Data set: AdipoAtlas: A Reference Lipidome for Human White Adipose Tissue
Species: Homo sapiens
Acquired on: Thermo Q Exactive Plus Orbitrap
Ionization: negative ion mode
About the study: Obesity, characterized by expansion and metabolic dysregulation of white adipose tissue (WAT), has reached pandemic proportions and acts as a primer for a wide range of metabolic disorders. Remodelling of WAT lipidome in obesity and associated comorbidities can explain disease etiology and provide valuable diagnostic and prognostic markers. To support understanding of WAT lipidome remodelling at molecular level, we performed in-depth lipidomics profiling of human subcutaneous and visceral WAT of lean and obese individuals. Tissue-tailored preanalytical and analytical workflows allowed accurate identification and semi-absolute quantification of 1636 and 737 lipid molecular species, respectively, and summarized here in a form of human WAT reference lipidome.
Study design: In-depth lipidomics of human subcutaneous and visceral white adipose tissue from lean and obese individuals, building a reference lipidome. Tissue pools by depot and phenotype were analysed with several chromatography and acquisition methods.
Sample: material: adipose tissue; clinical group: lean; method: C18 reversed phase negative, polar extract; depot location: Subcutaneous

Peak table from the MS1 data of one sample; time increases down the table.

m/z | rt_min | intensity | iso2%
139.007 | 10.12 | 1.9e5 | -
117.019 | 10.12 | 7.9e4 | -
525.312 | 10.12 | 6.2e4 | -
560.325 | 10.12 | 5.8e4 | -
117.919 | 10.12 | 4.8e4 | -
630.326 | 10.12 | 4.0e4 | -
527.405 | 10.12 | 3.9e4 | -
164.947 | 10.13 | 9.6e4 | -
540.357 | 10.13 | 7.3e4 | -
478.348 | 10.13 | 4.5e4 | -
184.007 | 10.15 | 2.2e5 | -
909.745 | 10.15 | 5.8e4 | -
485.395 | 10.15 | 4.6e4 | -
115.920 | 10.16 | 9.9e5 | -
100.933 | 10.16 | 9.6e5 | -
603.375 | 10.16 | 2.7e5 | -
146.961 | 10.16 | 2.1e5 | -
893.772 | 10.16 | 1.5e5 | -
469.389 | 10.16 | 1.3e5 | -
122.101 | 10.16 | 9.3e4 | -
293.175 | 10.16 | 8.2e4 | -
160.974 | 10.16 | 6.1e4 | -
587.312 | 10.16 | 5.2e4 | -
938.697 | 10.16 | 5.2e4 | -
600.378 | 10.16 | 4.6e4 | -
161.935 | 10.16 | 4.0e4 | -
541.307 | 10.16 | 4.0e4 | -
503.367 | 10.16 | 3.4e4 | -
463.216 | 10.17 | 1.2e5 | -
724.645 | 10.17 | 1.0e5 | -
156.981 | 10.17 | 9.6e4 | -
381.173 | 10.17 | 8.8e4 | -
558.358 | 10.17 | 8.2e4 | -
683.155 | 10.17 | 7.8e4 | -
536.373 | 10.17 | 7.4e4 | 49
616.171 | 10.17 | 5.4e4 | -
582.404 | 10.17 | 4.8e4 | -
180.912 | 10.17 | 4.1e4 | -
541.164 | 10.17 | 3.9e4 | -
488.043 | 10.17 | 3.9e4 | -
479.193 | 10.18 | 2.4e5 | -
187.941 | 10.18 | 8.5e4 | -
553.198 | 10.18 | 6.6e4 | -
379.147 | 10.18 | 4.9e4 | -
892.776 | 10.18 | 4.2e4 | -
468.386 | 10.18 | 4.3e5 | -
411.206 | 10.18 | 2.8e5 | -
488.414 | 10.18 | 2.2e5 | -
547.181 | 10.18 | 1.7e5 | -
101.933 | 10.18 | 1.4e5 | -
395.228 | 10.18 | 1.4e5 | 17
504.362 | 10.18 | 1.4e5 | -
467.389 | 10.18 | 1.1e5 | -
894.776 | 10.18 | 1.0e5 | -
389.175 | 10.18 | 6.7e4 | 44
531.203 | 10.18 | 6.3e4 | -
429.179 | 10.18 | 6.1e4 | -
621.185 | 10.18 | 5.8e4 | -
468.182 | 10.18 | 5.4e4 | -
599.190 | 10.18 | 5.1e4 | -
176.952 | 10.18 | 4.7e4 | -
689.172 | 10.18 | 4.4e4 | -
114.934 | 10.18 | 4.0e4 | -
102.932 | 10.18 | 3.9e4 | -
558.388 | 10.18 | 3.6e4 | -
159.975 | 10.19 | 2.2e5 | -
327.254 | 10.19 | 1.2e5 | -
646.426 | 10.19 | 9.7e4 | -
159.939 | 10.19 | 7.4e4 | -
485.211 | 10.19 | 6.6e4 | -
531.381 | 10.19 | 6.0e4 | -
783.430 | 10.19 | 4.1e4 | -
349.236 | 10.20 | 1.2e5 | -
400.147 | 10.20 | 6.4e4 | -
725.649 | 10.20 | 6.1e4 | -
204.124 | 10.20 | 5.1e4 | -
449.363 | 10.20 | 4.0e4 | -
417.223 | 10.21 | 1.3e5 | -
506.359 | 10.21 | 4.3e4 | -
128.959 | 10.22 | 3.5e4 | -
160.935 | 10.23 | 2.6e5 | -
434.340 | 10.24 | 7.5e4 | -
443.222 | 10.25 | 5.9e4 | -
536.169 | 10.25 | 3.7e4 | -
100.933 | 10.26 | 7.3e5 | -
415.228 | 10.26 | 7.2e4 | -
464.218 | 10.26 | 3.7e4 | -
444.369 | 10.27 | 4.1e5 | 4
615.168 | 10.27 | 1.5e5 | -
299.259 | 10.27 | 5.9e4 | -
184.007 | 10.28 | 2.4e5 | -
559.295 | 10.28 | 4.4e4 | -
440.374 | 10.30 | 7.2e4 | -
134.865 | 10.32 | 9.9e5 | -
410.176 | 10.32 | 1.0e5 | -
751.143 | 10.32 | 4.6e4 | -
158.978 | 10.37 | 9.2e5 | -
497.307 | 10.40 | 9.5e4 | -
316.887 | 10.43 | 9.7e4 | -
328.903 | 10.48 | 5.0e4 | -
505.334 | 10.67 | 4.3e4 | -
310.931 | 10.75 | 7.9e5 | -
394.891 | 10.75 | 9.5e4 | -
656.824 | 10.75 | 3.7e4 | -
425.306 | 10.79 | 8.5e4 | -
451.343 | 10.79 | 6.5e4 | -
215.868 | 10.79 | 5.0e4 | -
465.304 | 10.80 | 6.4e5 | 4
533.291 | 10.80 | 1.3e5 | -
601.279 | 10.80 | 4.4e4 | -
175.968 | 10.80 | 3.6e4 | -
217.865 | 10.82 | 3.5e4 | -
256.955 | 10.83 | 6.4e4 | -
192.928 | 10.83 | 5.0e4 | -
134.865 | 10.86 | 1.1e6 | -
500.852 | 10.87 | 3.4e4 | -
235.926 | 10.88 | 8.2e4 | -
459.327 | 10.89 | 9.4e4 | -
383.316 | 10.91 | 5.1e4 | -
460.330 | 10.92 | 3.4e4 | -
362.941 | 10.93 | 3.6e5 | -
173.926 | 10.93 | 5.4e4 | -
148.949 | 10.94 | 6.8e4 | -
228.963 | 10.96 | 7.0e4 | -
167.836 | 10.97 | 4.9e4 | -
316.948 | 10.99 | 1.1e6 | -
374.906 | 10.99 | 2.0e5 | -
302.899 | 10.99 | 5.9e4 | -
310.931 | 11.00 | 8.1e5 | -
119.947 | 11.00 | 9.4e4 | -
432.865 | 11.00 | 3.7e4 | -
395.908 | 11.01 | 6.3e4 | -
493.353 | 11.01 | 5.7e4 | -
380.863 | 11.01 | 3.9e4 | -
232.763 | 11.03 | 1.6e5 | -
230.766 | 11.03 | 1.4e5 | -
352.912 | 11.03 | 7.9e4 | -
170.833 | 11.03 | 5.4e4 | -
463.895 | 11.03 | 4.7e4 | -
354.909 | 11.03 | 3.6e4 | -
134.866 | 11.04 | 4.1e5 | -
545.225 | 11.04 | 5.9e4 | -
206.972 | 11.05 | 4.1e5 | -
469.912 | 11.05 | 4.8e4 | -
588.837 | 11.06 | 5.6e4 | -
311.934 | 11.10 | 5.8e4 | -
134.865 | 11.12 | 1.1e6 | -
310.931 | 11.14 | 7.8e5 | -
502.411 | 11.19 | 1.0e5 | -
443.247 | 11.26 | 4.2e4 | -
430.928 | 11.30 | 1.1e5 | -
134.865 | 11.33 | 1.1e6 | -
492.898 | 11.33 | 8.1e4 | -
259.933 | 11.33 | 6.8e4 | -
396.891 | 11.33 | 6.3e4 | -
230.900 | 11.33 | 3.5e4 | -
243.953 | 11.34 | 4.6e4 | -
537.900 | 11.34 | 3.8e4 | -
402.885 | 11.35 | 5.9e4 | -
169.833 | 11.35 | 4.2e4 | -
284.924 | 11.39 | 5.1e4 | -
363.941 | 11.39 | 5.0e4 | -
168.836 | 11.39 | 3.6e4 | -
592.837 | 11.39 | 3.5e4 | -
479.320 | 11.39 | 7.6e4 | -
560.886 | 11.39 | 5.9e4 | -
234.911 | 11.39 | 5.7e4 | -
216.937 | 11.40 | 6.7e4 | -
312.875 | 11.40 | 5.7e4 | -
239.949 | 11.40 | 4.2e4 | -
509.330 | 11.40 | 4.0e4 | -
333.898 | 11.41 | 3.7e4 | -
121.944 | 11.42 | 3.8e4 | -
197.963 | 11.43 | 7.2e4 | -
265.950 | 11.45 | 6.2e4 | -
438.874 | 11.45 | 5.2e4 | -
462.879 | 11.48 | 7.8e4 | -
225.897 | 11.49 | 4.6e4 | -
146.966 | 11.52 | 1.4e5 | -
218.934 | 11.52 | 3.6e4 | -
436.877 | 11.53 | 1.5e5 | -
248.900 | 11.54 | 1.0e5 | -
370.886 | 11.54 | 7.3e4 | -
300.902 | 11.56 | 1.6e5 | -
327.921 | 11.58 | 4.5e4 | -
234.761 | 11.58 | 1.2e5 | -
376.903 | 11.58 | 7.2e4 | -
246.936 | 11.63 | 3.5e4 | -
180.973 | 11.64 | 5.8e5 | -
513.253 | 11.64 | 5.0e5 | 13
510.881 | 11.64 | 1.3e5 | -
244.888 | 11.64 | 6.1e4 | -
358.861 | 11.64 | 3.6e4 | -
368.889 | 11.64 | 2.2e5 | -
440.888 | 11.65 | 2.4e5 | -
653.463 | 11.65 | 5.4e4 | -
288.936 | 11.66 | 1.3e5 | -
578.868 | 11.66 | 8.4e4 | -
228.902 | 11.66 | 4.9e4 | -
498.847 | 11.66 | 4.7e4 | -
296.951 | 11.66 | 4.7e4 | -
566.834 | 11.66 | 4.3e4 | -
430.860 | 11.66 | 3.6e4 | -
356.887 | 11.68 | 4.1e4 | -
236.759 | 11.69 | 4.1e4 | -
444.890 | 11.70 | 5.8e4 | -
404.881 | 11.70 | 3.7e4 | -
446.905 | 11.71 | 5.8e5 | -
572.851 | 11.71 | 9.7e4 | -
296.890 | 11.71 | 8.1e4 | -
298.887 | 11.71 | 5.2e4 | -
186.929 | 11.72 | 2.3e5 | -
442.893 | 11.72 | 1.6e5 | -
142.896 | 11.72 | 9.1e4 | -
506.861 | 11.72 | 5.3e4 | -
504.864 | 11.74 | 1.3e5 | -
364.938 | 11.74 | 5.9e4 | -
372.901 | 11.77 | 1.6e5 | -
515.896 | 11.77 | 5.2e4 | -
310.931 | 11.78 | 8.6e5 | -
512.878 | 11.78 | 4.4e4 | -
646.856 | 11.79 | 5.1e4 | -
708.826 | 11.81 | 4.5e4 | -
628.873 | 11.81 | 4.4e4 | -
472.416 | 11.82 | 7.6e4 | -
582.880 | 11.83 | 3.0e5 | -
555.263 | 11.83 | 2.9e5 | 13
356.924 | 11.83 | 6.5e4 | -
508.876 | 11.84 | 2.2e5 | -
576.863 | 11.84 | 1.7e5 | -
472.418 | 11.84 | 9.5e4 | -
530.867 | 11.84 | 9.4e4 | -
531.883 | 11.84 | 4.7e4 | -
913.582 | 11.85 | 3.2e5 | -
206.972 | 11.85 | 2.5e5 | -
650.868 | 11.85 | 2.0e5 | -
586.378 | 11.85 | 1.4e5 | -
561.288 | 11.85 | 7.7e4 | -
786.842 | 11.85 | 6.4e4 | -
514.893 | 11.86 | 5.0e5 | -
304.914 | 11.86 | 2.4e5 | -
542.364 | 11.86 | 9.5e4 | -
536.884 | 11.86 | 8.1e4 | -
520.849 | 11.86 | 7.4e4 | -
640.838 | 11.86 | 6.2e4 | -
516.426 | 11.86 | 4.1e4 | -
489.390 | 11.87 | 8.0e5 | -
426.395 | 11.87 | 3.6e5 | -
520.910 | 11.87 | 3.2e5 | -
571.317 | 11.87 | 7.6e4 | -
497.400 | 11.87 | 6.6e4 | -
724.872 | 11.87 | 5.0e4 | -
118.102 | 11.87 | 3.9e4 | -
634.890 | 11.87 | 3.6e4 | -
498.396 | 11.88 | 2.5e5 | 7
540.388 | 11.88 | 1.4e5 | -
475.409 | 11.88 | 1.1e5 | -
498.915 | 11.88 | 8.1e4 | -
712.838 | 11.88 | 7.1e4 | -
718.855 | 11.89 | 1.1e5 | -
666.841 | 11.89 | 4.9e4 | -
364.877 | 11.89 | 4.8e4 | -
594.853 | 11.89 | 4.3e4 | -
232.914 | 11.90 | 1.6e5 | -
598.854 | 11.90 | 7.2e4 | -
295.953 | 11.90 | 4.4e4 | -
714.843 | 11.90 | 3.5e4 | -
644.851 | 11.90 | 1.1e5 | -
656.885 | 11.90 | 9.3e4 | -
588.897 | 11.91 | 2.1e5 | -
780.825 | 11.91 | 4.7e4 | -
401.925 | 11.92 | 5.8e4 | -
526.866 | 11.93 | 5.9e4 | -
424.911 | 11.97 | 9.8e4 | -
333.938 | 11.97 | 8.4e4 | -
154.918 | 11.97 | 5.7e4 | -
566.903 | 11.98 | 6.2e4 | -
493.335 | 11.99 | 1.1e5 | -
762.540 | 12.03 | 5.2e4 | -
134.865 | 12.04 | 1.1e6 | -
915.598 | 12.04 | 4.9e5 | 23
961.604 | 12.04 | 2.5e5 | 24
952.578 | 12.04 | 8.8e4 | 32
379.921 | 12.04 | 7.7e4 | -
453.926 | 12.04 | 5.1e4 | -
604.871 | 12.05 | 5.4e4 | -
951.575 | 12.07 | 1.4e5 | -
978.594 | 12.07 | 4.5e4 | -
505.332 | 12.18 | 1.0e5 | -
588.239 | 12.19 | 2.2e5 | -
117.919 | 12.21 | 3.9e4 | -
113.926 | 12.22 | 3.9e4 | -
136.872 | 12.22 | 4.5e4 | -
161.935 | 12.22 | 3.5e4 | -
414.225 | 12.23 | 8.0e4 | -
587.236 | 12.24 | 6.0e5 | -
516.426 | 12.24 | 2.4e5 | -
506.397 | 12.24 | 1.2e5 | 36
550.200 | 12.24 | 9.5e4 | -
352.255 | 12.24 | 8.0e4 | -
351.251 | 12.24 | 6.2e4 | -
265.147 | 12.24 | 6.2e4 | -
115.021 | 12.24 | 4.9e4 | -
413.222 | 12.24 | 4.8e4 | -
325.184 | 12.24 | 3.4e4 | -
139.007 | 12.25 | 2.9e5 | -
254.917 | 12.25 | 2.5e5 | -
160.935 | 12.25 | 2.5e5 | -
618.187 | 12.25 | 1.1e5 | -
482.212 | 12.25 | 1.0e5 | -
589.231 | 12.25 | 9.7e4 | -
481.209 | 12.25 | 5.9e4 | -
617.184 | 12.25 | 5.9e4 | -
384.192 | 12.25 | 5.3e4 | -
652.464 | 12.25 | 5.1e4 | -
465.231 | 12.25 | 5.0e4 | -
651.461 | 12.25 | 4.8e4 | -
451.291 | 12.25 | 4.4e4 | -
398.247 | 12.25 | 4.3e4 | -
533.416 | 12.25 | 3.8e4 | -
115.920 | 12.26 | 1.1e6 | -
309.280 | 12.26 | 1.4e5 | -
101.933 | 12.26 | 9.1e4 | -
466.235 | 12.26 | 8.0e4 | -
293.175 | 12.26 | 7.9e4 | -
159.939 | 12.26 | 7.2e4 | -
556.217 | 12.26 | 4.7e4 | -
602.210 | 12.26 | 4.7e4 | -
446.242 | 12.26 | 4.7e4 | -
624.204 | 12.26 | 4.4e4 | -
417.243 | 12.26 | 4.0e4 | -
488.229 | 12.26 | 3.9e4 | -
156.981 | 12.27 | 8.6e4 | -
418.247 | 12.27 | 7.0e4 | 42
285.271 | 12.27 | 6.6e4 | -
549.196 | 12.27 | 5.4e4 | -
283.264 | 12.28 | 2.5e5 | -
284.267 | 12.29 | 3.9e5 | -
116.921 | 12.29 | 1.4e5 | -
159.975 | 12.30 | 1.8e5 | -
160.974 | 12.30 | 5.3e4 | -
413.195 | 12.31 | 4.3e4 | -
686.174 | 12.32 | 5.6e4 | -
186.929 | 12.33 | 2.4e5 | -
204.124 | 12.34 | 4.6e4 | -
754.162 | 12.35 | 4.1e4 | -
547.221 | 12.36 | 1.8e5 | -
545.225 | 12.39 | 9.7e5 | -
311.295 | 12.41 | 4.3e4 | -
547.231 | 12.41 | 5.2e4 | -
507.351 | 12.41 | 4.3e4 | -
310.931 | 12.45 | 7.7e5 | -
850.553 | 12.51 | 3.9e4 | -
531.883 | 12.51 | 3.8e4 | -
310.931 | 12.52 | 8.2e5 | -
955.593 | 12.52 | 9.7e4 | -
486.416 | 12.52 | 5.8e4 | -
259.933 | 12.52 | 5.6e4 | -
216.937 | 12.53 | 7.5e4 | -
234.911 | 12.55 | 5.6e4 | -
144.895 | 12.55 | 3.7e4 | -
672.858 | 12.55 | 3.7e4 | -
288.936 | 12.57 | 1.2e5 | -
956.596 | 12.57 | 6.2e4 | -
512.878 | 12.57 | 4.9e4 | -
666.841 | 12.57 | 4.6e4 | -
328.903 | 12.57 | 4.4e4 | -
463.895 | 12.57 | 4.3e4 | -
656.824 | 12.57 | 3.5e4 | -
300.902 | 12.58 | 1.5e5 | -
536.884 | 12.59 | 7.4e4 | -
588.837 | 12.59 | 5.3e4 | -
296.890 | 12.60 | 7.4e4 | -
215.868 | 12.61 | 4.3e4 | -
578.868 | 12.65 | 1.1e5 | -
234.761 | 12.65 | 9.6e4 | -
640.838 | 12.65 | 7.3e4 | -
225.897 | 12.65 | 3.7e4 | -
310.931 | 12.66 | 8.6e5 | -
508.876 | 12.66 | 2.0e5 | -
957.609 | 12.66 | 1.6e5 | 23
718.855 | 12.66 | 9.3e4 | -
395.908 | 12.66 | 5.6e4 | -
167.836 | 12.66 | 4.3e4 | -
708.826 | 12.66 | 4.0e4 | -
469.912 | 12.67 | 4.7e4 | -
500.852 | 12.67 | 3.6e4 | -
594.854 | 12.67 | 4.0e4 | -
236.759 | 12.67 | 3.4e4 | -
176.900 | 12.68 | 3.7e4 | -
160.976 | 12.70 | 1.1e5 | -
170.833 | 12.70 | 5.4e4 | -
786.842 | 12.70 | 4.9e4 | -
364.877 | 12.70 | 4.4e4 | -
780.825 | 12.70 | 4.0e4 | -
432.865 | 12.70 | 3.6e4 | -
604.871 | 12.71 | 5.2e4 | -
646.856 | 12.71 | 5.1e4 | -
724.872 | 12.71 | 4.5e4 | -
521.913 | 12.71 | 4.0e4 | -
